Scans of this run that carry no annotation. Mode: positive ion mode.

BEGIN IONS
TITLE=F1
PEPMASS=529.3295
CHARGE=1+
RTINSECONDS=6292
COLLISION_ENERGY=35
393.2092 999
395.1415 510
END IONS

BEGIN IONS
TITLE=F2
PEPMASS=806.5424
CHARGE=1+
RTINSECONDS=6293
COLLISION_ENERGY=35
377.4650 153
430.2658 172
441.2781 111
519.3656 125
521.3480 449
527.3630 100
545.3996 152
550.8272 256
553.2582 172
555.3149 109
561.4476 136
562.9324 267
563.7076 189
573.3336 208
575.5461 233
609.6230 98
617.7089 104
633.5016 168
637.1870 99
645.6107 160
673.3703 134
675.2814 294
677.5206 479
687.4494 192
689.5443 141
701.2073 225
705.2403 120
721.5062 100
733.7416 228
739.4381 136
747.5143 804
749.4322 261
761.5084 183
763.5489 174
775.5832 106
789.4852 999
END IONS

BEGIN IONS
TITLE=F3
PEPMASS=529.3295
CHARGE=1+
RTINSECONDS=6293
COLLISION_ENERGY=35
392.3103 39
393.2579 663
394.2046 999
395.2621 427
396.2414 557
511.6942 14
512.5510 11
END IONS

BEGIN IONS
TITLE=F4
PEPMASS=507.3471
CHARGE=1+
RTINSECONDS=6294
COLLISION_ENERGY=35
217.0758 61
219.1063 89
253.2573 54
254.0142 65
255.1592 85
267.2728 49
269.2332 161
271.1905 250
285.0707 106
295.1710 52
296.2730 118
297.3174 54
321.2214 83
323.2832 103
325.2147 52
337.3452 81
339.0667 83
353.1906 48
371.0146 73
372.9225 64
377.1288 73
387.3008 69
389.3391 91
391.1609 58
393.3358 85
395.3217 59
405.3963 171
418.9590 110
433.2336 101
447.3275 396
449.3677 144
461.3532 76
463.2118 52
471.3966 158
489.3312 999
490.1829 47
END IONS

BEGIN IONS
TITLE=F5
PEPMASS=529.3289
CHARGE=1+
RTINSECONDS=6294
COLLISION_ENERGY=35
393.2538 999
395.1950 598
END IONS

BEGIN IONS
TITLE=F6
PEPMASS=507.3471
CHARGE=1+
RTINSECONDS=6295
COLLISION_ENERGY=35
163.1836 53
189.1000 53
217.9796 52
241.0462 45
278.1132 53
281.2492 48
283.3371 177
296.3064 88
314.8176 46
324.9340 136
326.1249 87
334.3466 44
336.3225 67
348.1094 45
363.3370 46
371.1339 93
388.3123 81
390.1132 75
391.9114 45
394.2971 79
406.3740 77
408.2511 85
420.1563 51
433.1076 92
434.5158 127
446.4312 45
448.2883 325
449.6546 79
450.3949 90
455.1918 82
459.1117 81
462.4367 81
463.5288 43
477.1391 184
490.3935 999
491.5811 74
END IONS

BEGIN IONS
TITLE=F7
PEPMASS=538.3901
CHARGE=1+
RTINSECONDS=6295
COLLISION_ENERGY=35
167.1029 28
169.1054 42
221.1399 38
253.3151 43
255.1287 28
269.3261 37
271.1492 63
274.8804 50
281.2883 999
283.3330 118
295.2565 29
297.1513 31
299.3192 175
337.9344 30
371.0617 103
391.0698 45
395.1260 182
404.2258 85
415.1907 41
418.0701 28
434.4949 33
451.0840 47
475.2141 66
477.6621 65
478.4505 63
481.3305 49
489.4360 84
493.4528 31
502.4757 40
503.4175 65
505.0201 220
506.5079 75
507.1370 355
508.2558 31
519.5662 50
520.6427 712
END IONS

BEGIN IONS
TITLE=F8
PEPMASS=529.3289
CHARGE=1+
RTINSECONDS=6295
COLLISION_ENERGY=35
393.2383 620
394.2375 999
395.2159 365
396.3194 619
512.2783 15
END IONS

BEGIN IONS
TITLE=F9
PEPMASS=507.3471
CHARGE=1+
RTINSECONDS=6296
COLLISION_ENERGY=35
204.1293 120
207.1539 64
239.2273 124
243.1927 85
256.3126 70
257.0901 95
258.2096 71
267.3296 108
269.0393 159
270.3081 280
272.2392 82
283.0128 98
284.3195 98
285.3495 82
297.3173 70
310.1252 84
312.9083 81
323.1769 116
326.3235 123
350.1138 84
353.0081 163
363.1628 66
392.3741 86
406.2513 176
408.2467 74
417.3515 182
422.1598 66
424.2072 63
446.3194 97
448.3410 152
450.4980 105
462.4620 82
463.4270 91
472.1800 250
476.9429 176
490.3793 999
END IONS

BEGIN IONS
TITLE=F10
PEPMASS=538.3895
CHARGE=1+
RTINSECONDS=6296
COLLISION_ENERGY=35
253.2507 64
267.2793 40
274.9369 35
281.3347 999
282.3123 499
283.3056 220
299.3047 362
300.3047 118
310.2491 35
365.4224 52
370.6511 38
393.3372 41
395.2432 98
402.2543 47
405.3699 47
412.6866 49
443.4484 39
450.1278 50
452.0614 37
453.0508 38
460.8867 49
464.2195 50
474.9678 38
477.1578 53
478.3013 107
489.3343 135
492.1276 38
493.3856 168
502.4310 42
503.3344 46
504.9103 189
506.1422 89
507.1226 568
510.4622 77
519.9402 183
520.8322 564
END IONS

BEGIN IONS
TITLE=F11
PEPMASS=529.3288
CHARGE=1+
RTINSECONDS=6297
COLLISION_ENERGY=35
392.2790 33
393.2608 999
394.2293 970
395.2549 673
396.2738 565
512.3929 13
END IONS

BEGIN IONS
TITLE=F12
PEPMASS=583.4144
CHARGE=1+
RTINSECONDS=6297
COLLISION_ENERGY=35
211.1167 57
221.2186 163
267.1570 60
291.2503 61
293.1632 96
295.1007 60
305.3113 59
307.2399 72
321.2200 75
323.3382 79
337.3789 151
349.3074 71
351.2115 132
365.3581 59
375.2601 69
395.1053 94
403.3034 120
404.3950 109
434.9510 74
445.2001 98
449.1827 60
451.2250 72
465.2914 69
479.2660 111
490.9113 72
495.1333 179
509.3871 238
515.4476 107
519.3382 107
523.2779 215
525.2852 140
533.2922 93
537.2794 180
547.4269 155
551.2707 161
565.3292 999
END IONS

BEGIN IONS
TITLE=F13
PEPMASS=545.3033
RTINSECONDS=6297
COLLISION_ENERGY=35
191.0924 11
223.1937 11
274.2757 10
293.8010 18
297.2457 16
299.2857 11
337.2227 11
351.1877 13
357.2568 19
383.4039 18
409.1114 999
411.1993 412
413.4316 24
427.3010 14
431.4916 13
443.3021 23
457.4099 32
463.3931 10
480.8344 29
485.4883 29
487.3765 34
491.2202 15
495.1611 27
498.9352 19
513.3685 26
517.5222 12
526.2678 25
527.4858 99
END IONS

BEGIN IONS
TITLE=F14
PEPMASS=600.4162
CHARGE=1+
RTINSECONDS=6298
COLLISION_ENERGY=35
208.9705 45
221.2001 46
222.1761 51
236.2962 51
286.2590 65
321.2429 52
337.2571 46
338.2864 46
349.3894 120
352.2549 92
356.3249 56
364.4152 72
378.8180 62
382.3791 57
389.2720 61
392.3069 68
402.4344 96
437.1469 47
442.3951 67
444.4684 98
451.2288 49
456.3755 64
493.4808 65
500.7919 48
508.3974 475
516.4632 111
520.3503 46
526.5314 57
540.4608 80
542.4686 53
555.3658 92
564.6266 81
568.4898 61
572.7476 47
582.4782 999
590.9368 64
END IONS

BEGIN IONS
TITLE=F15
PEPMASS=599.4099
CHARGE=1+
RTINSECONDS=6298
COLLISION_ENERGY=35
211.1923 51
221.1398 140
233.2203 40
234.7979 32
247.1702 64
249.0488 45
266.8800 39
269.1120 35
293.1016 32
295.1881 43
303.2355 36
313.3411 33
321.1807 47
359.3379 47
364.3197 55
365.2538 65
373.2460 40
377.2567 87
379.0821 35
381.2195 56
391.3431 52
417.0116 42
425.4290 41
439.3284 43
443.3668 49
465.3447 52
467.3489 50
497.4731 55
499.2772 36
507.4269 553
525.3433 66
539.3258 40
541.4557 74
555.5486 39
563.3947 118
581.4122 999
END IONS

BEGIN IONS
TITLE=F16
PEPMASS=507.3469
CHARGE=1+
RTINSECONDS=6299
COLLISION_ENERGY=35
185.0028 52
264.8380 53
282.3425 54
283.2995 50
284.1363 80
292.2353 43
296.2649 46
297.3204 90
305.2542 48
340.2479 39
350.3268 72
354.3451 45
360.2924 43
361.3878 67
362.2461 39
371.1696 123
372.0966 79
378.2234 75
394.3796 65
405.2379 89
406.3300 65
420.3008 147
424.2999 62
441.1772 38
446.3738 39
448.3504 274
450.1845 115
451.4212 55
459.4637 57
463.2957 48
464.3474 69
472.4464 67
476.4373 82
480.0950 49
490.2759 999
491.3293 118
END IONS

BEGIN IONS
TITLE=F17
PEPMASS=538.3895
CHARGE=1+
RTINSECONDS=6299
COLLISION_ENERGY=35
255.0909 23
267.1683 29
281.2943 999
282.2668 393
283.2824 161
299.3474 187
306.9800 31
313.3585 28
353.2639 31
371.1114 53
390.8875 24
393.3448 35
395.1998 27
404.2314 33
418.1370 24
420.3090 27
434.3839 31
439.2119 27
450.3787 46
451.3231 37
457.3932 26
459.3950 24
465.8293 30
474.8965 112
475.7509 36
477.1356 28
478.3887 77
479.4531 33
489.2853 153
493.2848 96
502.7999 56
504.9016 103
507.0578 356
519.2736 61
520.6236 403
521.4492 132
END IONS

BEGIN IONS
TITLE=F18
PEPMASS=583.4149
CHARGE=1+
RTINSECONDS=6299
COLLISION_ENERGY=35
194.9772 120
277.0350 117
279.2063 142
295.2992 134
309.2896 132
313.2058 135
333.3751 124
335.1955 135
337.3053 162
357.2178 128
365.2194 117
379.1627 205
381.2554 225
395.0971 163
403.2958 280
425.2878 137
437.2876 284
445.2397 175
453.1995 127
465.3804 127
477.3239 224
491.3438 278
493.4062 133
501.4001 118
509.2328 238
511.2960 164
519.2756 202
519.8796 138
523.4359 284
525.2450 210
533.2504 416
547.1723 166
551.2892 211
564.5363 233
565.4072 999
566.4554 157
END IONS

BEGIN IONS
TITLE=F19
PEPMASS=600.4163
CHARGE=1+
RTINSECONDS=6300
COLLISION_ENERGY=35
169.2212 51
221.1622 96
223.1605 105
237.2977 67
274.2615 39
286.1683 43
287.1098 48
294.7104 40
298.3007 38
348.2354 68
352.2925 57
354.2164 39
356.3354 38
361.3494 76
364.1289 40
377.2869 52
391.0557 41
392.2462 73
427.9748 39
432.2083 42
442.3307 48
491.5176 65
494.5039 59
507.3310 58
508.2775 423
519.7449 72
535.4429 45
540.4059 44
542.6422 60
544.3580 57
546.3408 68
550.5342 45
551.3775 84
564.6646 202
582.4492 999
583.7440 89
END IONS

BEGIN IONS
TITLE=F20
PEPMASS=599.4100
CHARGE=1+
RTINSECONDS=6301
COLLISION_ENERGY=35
208.9848 80
221.2779 131
233.1172 41
247.0072 41
249.0483 45
261.2642 54
273.2398 41
275.1202 66
279.1440 47
295.2685 49
299.1652 68
325.3180 57
337.2858 49
352.9976 86
357.1961 62
359.2516 71
361.2905 51
365.2292 52
367.0193 82
375.2870 50
377.3629 96
379.3419 63
391.3092 67
397.1917 42
419.3674 98
441.3318 67
451.1733 53
493.4565 69
497.4182 45
507.3316 676
523.4856 52
525.3394 109
539.3109 96
541.4983 86
563.4109 82
581.3881 999
END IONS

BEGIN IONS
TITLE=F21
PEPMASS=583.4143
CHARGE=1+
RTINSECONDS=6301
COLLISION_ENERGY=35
209.0926 223
255.1496 110
277.2083 122
323.0549 89
325.2742 85
337.2982 94
351.1978 112
355.2319 178
369.2924 87
375.0656 90
395.2175 148
403.1514 190
404.0453 192
405.2042 107
423.4885 118
425.2505 94
437.2294 115
445.2424 134
451.2964 158
463.3448 198
465.5250 105
483.3236 98
491.3076 138
495.2347 104
507.4530 120
509.2311 117
519.2173 170
523.3339 314
525.1774 105
533.3672 224
537.2255 117
547.5172 134
551.2247 120
552.1600 86
564.5147 113
565.4933 999
END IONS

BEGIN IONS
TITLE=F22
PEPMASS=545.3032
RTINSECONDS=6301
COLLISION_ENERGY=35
211.0833 16
213.0797 15
225.0915 14
250.9724 14
269.1984 13
283.1954 26
285.2155 20
294.2079 19
296.3569 26
297.3363 27
299.0492 26
325.3311 16
339.3522 18
341.1112 10
355.1676 17
385.2410 18
393.9896 11
397.2628 25
409.1266 999
411.2379 470
412.8384 15
413.4573 20
440.8473 14
445.3342 29
457.4547 50
459.2120 12
471.4066 14
481.3305 13
483.3622 18
484.3785 14
486.4995 13
487.4613 53
501.6673 13
513.2128 26
526.3522 18
527.4937 101
END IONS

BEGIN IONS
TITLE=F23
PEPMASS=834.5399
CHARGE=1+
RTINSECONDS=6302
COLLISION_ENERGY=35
261.2073 65
313.2632 576
314.2689 344
332.2701 47
335.1743 192
336.3065 230
353.1442 58
397.4374 47
407.4309 48
433.0974 52
465.2269 46
539.3168 246
540.3463 206
561.6888 208
562.5008 201
573.4563 240
574.4908 999
575.6604 55
591.2288 129
592.3815 805
605.7256 63
608.8860 96
705.4329 55
719.4077 62
735.4572 55
745.9205 55
746.5554 90
764.4227 64
775.3640 95
782.3726 168
791.7592 69
799.9168 108
800.5681 291
803.3453 82
817.7400 730
818.4084 692
END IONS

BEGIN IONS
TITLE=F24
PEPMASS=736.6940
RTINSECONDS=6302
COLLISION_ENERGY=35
429.1900 999
END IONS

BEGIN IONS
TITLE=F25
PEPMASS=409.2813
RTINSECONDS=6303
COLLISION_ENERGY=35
391.2493 999
END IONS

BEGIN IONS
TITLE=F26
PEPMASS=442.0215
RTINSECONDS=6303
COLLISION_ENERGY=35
159.1879 552
338.6967 677
368.9966 851
386.9403 999
423.3088 717
END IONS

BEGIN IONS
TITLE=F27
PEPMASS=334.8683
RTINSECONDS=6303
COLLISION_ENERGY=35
121.1583 224
159.0208 404
231.2945 999
316.8661 334
END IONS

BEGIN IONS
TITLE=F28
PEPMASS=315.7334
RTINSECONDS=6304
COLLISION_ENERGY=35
95.1266 518
161.7970 452
170.1876 585
175.0146 868
254.9778 592
273.2516 691
287.3131 999
END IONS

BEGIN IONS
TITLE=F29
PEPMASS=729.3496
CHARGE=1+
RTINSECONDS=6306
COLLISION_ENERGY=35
323.0425 402
367.1686 403
427.4388 999
446.1184 227
457.9625 578
505.4657 988
507.2850 469
556.0953 736
566.6427 403
593.0324 286
680.4171 317
682.8566 862
683.5325 256
687.1915 403
687.9686 377
END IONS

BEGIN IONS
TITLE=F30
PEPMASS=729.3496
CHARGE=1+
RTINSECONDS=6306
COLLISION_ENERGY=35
388.1850 368
465.0724 468
485.0736 504
538.0472 773
549.5721 506
558.1514 443
561.2202 219
596.3129 326
655.7010 474
670.6035 999
686.2150 491
END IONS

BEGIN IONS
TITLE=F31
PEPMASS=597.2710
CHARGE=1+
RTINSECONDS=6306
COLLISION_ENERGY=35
228.7788 74
249.1309 145
278.8863 88
285.0158 95
295.0960 144
345.0244 189
358.8737 141
367.7116 132
373.4162 95
375.2117 222
382.1465 196
396.3976 473
404.3051 270
405.1805 375
411.1835 95
433.9665 235
434.7057 102
443.3428 68
454.6705 187
482.9903 102
487.4130 81
495.3853 102
497.5898 95
504.7307 102
505.6112 123
509.3480 169
510.1009 75
515.9706 338
517.0430 339
553.0564 88
555.6760 81
560.6429 163
569.9133 290
574.3735 320
578.8033 999
579.4147 88
END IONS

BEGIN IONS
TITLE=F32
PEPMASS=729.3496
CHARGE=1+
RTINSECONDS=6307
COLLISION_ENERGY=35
335.3062 386
426.7225 270
507.4495 608
508.8185 214
541.9301 739
559.5796 999
666.8098 312
712.7104 599
713.6863 264
END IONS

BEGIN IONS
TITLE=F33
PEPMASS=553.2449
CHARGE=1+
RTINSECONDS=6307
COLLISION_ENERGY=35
162.8967 106
220.0695 76
283.2307 174
290.1539 211
297.1994 125
301.3342 420
314.2383 253
325.1772 148
333.1815 125
339.1392 344
373.1460 103
376.1011 91
381.4304 498
382.2221 638
387.0361 274
389.9550 75
390.7874 131
404.1385 69
405.4227 243
413.2535 96
418.4915 188
427.3073 96
439.2718 127
441.7435 280
461.9317 297
463.1685 465
471.8952 999
477.4708 197
493.7430 125
506.7787 125
507.5259 263
512.3373 195
525.1460 158
534.4310 90
535.2446 571
543.4387 141
END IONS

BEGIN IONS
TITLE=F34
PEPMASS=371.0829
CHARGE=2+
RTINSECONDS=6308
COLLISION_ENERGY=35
126.8483 10
145.0387 19
200.0841 15
281.1432 204
289.9979 999
290.6552 16
310.3104 30
325.1916 20
326.2152 11
327.5029 11
328.8632 39
329.9313 52
343.1408 17
353.1768 19
357.0346 27
359.8141 16
362.1130 17
399.0872 26
488.8185 73
518.4147 35
579.0002 123
END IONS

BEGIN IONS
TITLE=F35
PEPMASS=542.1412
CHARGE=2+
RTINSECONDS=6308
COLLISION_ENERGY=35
162.8899 12
200.0797 11
209.0817 17
280.9189 71
288.8954 65
290.0505 558
297.1191 10
324.7560 40
356.9286 25
361.9571 28
369.8837 105
371.0709 999
371.8177 38
379.5969 10
398.9149 25
452.0867 47
458.7554 59
460.9782 17
470.9240 13
477.9374 51
488.9535 57
495.2341 11
495.8970 98
518.9886 32
523.2562 67
524.2408 30
560.9202 45
578.4570 31
579.0630 150
739.0307 13
740.9645 904
END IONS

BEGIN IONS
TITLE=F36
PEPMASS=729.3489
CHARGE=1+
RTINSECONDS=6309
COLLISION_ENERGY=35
304.7914 434
341.0553 137
357.3711 677
431.5274 207
458.6584 392
471.7025 644
475.0159 135
483.2153 190
495.9550 724
511.6089 214
527.1475 530
528.6028 195
553.4551 239
557.8365 906
572.2986 228
575.0720 478
576.7394 909
579.3342 226
584.9744 194
596.9278 272
611.1965 137
615.2192 284
616.1343 999
622.7544 237
624.9952 203
634.8245 817
637.9748 218
647.6774 358
652.4998 203
682.8443 579
684.0305 148
685.1682 237
687.6894 454
692.6160 183
710.3209 597
712.1555 344
END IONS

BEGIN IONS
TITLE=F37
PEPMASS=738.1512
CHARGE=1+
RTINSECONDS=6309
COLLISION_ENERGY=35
271.1702 295
271.9445 176
276.1137 148
335.9776 62
391.1124 66
395.3422 279
396.0049 375
404.4088 141
414.0754 67
433.0616 199
438.1849 71
455.7051 982
467.9932 62
485.3549 196
486.1464 245
486.9216 78
515.7008 999
549.5031 71
557.0639 63
557.9822 332
565.5827 73
566.8718 214
567.6328 87
575.3762 195
576.0360 441
617.3091 66
629.3188 58
645.7797 92
646.4385 112
650.9315 56
656.3718 98
678.8096 118
694.2474 56
714.3987 55
717.5359 53
719.9234 137
END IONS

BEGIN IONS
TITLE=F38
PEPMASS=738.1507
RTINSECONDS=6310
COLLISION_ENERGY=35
271.1016 305
272.2420 102
276.0180 244
335.8283 173
365.7982 67
374.3601 77
377.2621 55
394.7827 106
395.9283 945
405.1101 95
409.4402 71
412.1035 55
438.0227 57
452.1800 65
455.1590 249
455.9834 999
485.7797 534
507.7505 69
514.1451 58
515.8691 665
519.2228 171
539.7664 89
552.9455 85
557.8069 183
566.6103 354
575.2261 261
575.9603 360
613.4152 80
666.9636 204
668.9428 94
674.0672 77
677.8188 57
680.0117 64
680.8826 77
719.1357 192
720.0718 128
END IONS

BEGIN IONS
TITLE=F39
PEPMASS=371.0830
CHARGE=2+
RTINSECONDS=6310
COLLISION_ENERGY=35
145.0090 30
162.9043 14
200.1543 18
209.1251 24
281.0828 107
290.0243 999
294.9625 17
324.3284 16
329.8551 112
347.7237 24
352.3069 17
353.2845 18
354.6256 14
356.9508 15
358.9887 15
362.0019 21
399.0902 11
458.9400 21
488.9465 33
518.9654 29
578.3750 31
579.1266 121
END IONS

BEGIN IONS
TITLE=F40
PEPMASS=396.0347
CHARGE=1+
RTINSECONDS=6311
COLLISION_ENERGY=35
151.0811 41
161.0779 40
212.9524 69
213.9191 49
227.1082 46
233.9070 55
252.0632 39
259.8148 74
275.9961 999
285.1542 133
288.1683 136
291.1053 44
294.1369 218
302.0045 218
305.8585 898
306.9779 43
308.0689 66
313.3463 51
317.6874 40
325.0401 105
326.2225 112
335.8503 136
337.1917 86
338.1144 89
342.1943 46
350.0089 134
352.9461 126
354.9238 116
360.4033 54
365.8512 142
369.3289 63
371.4293 63
372.6554 98
377.1115 883
378.1351 323
387.3732 50
END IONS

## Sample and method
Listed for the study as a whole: Petroselinum crispum, blank sample
MS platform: LTQ-FT (Thermo Fisher Scientific)
This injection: organism: Petroselinum crispum; tissue: shoot; treatment: greenhouse grown, 15N labeled; cultivar: Paramount
Title: LC-MS analysis of parsley
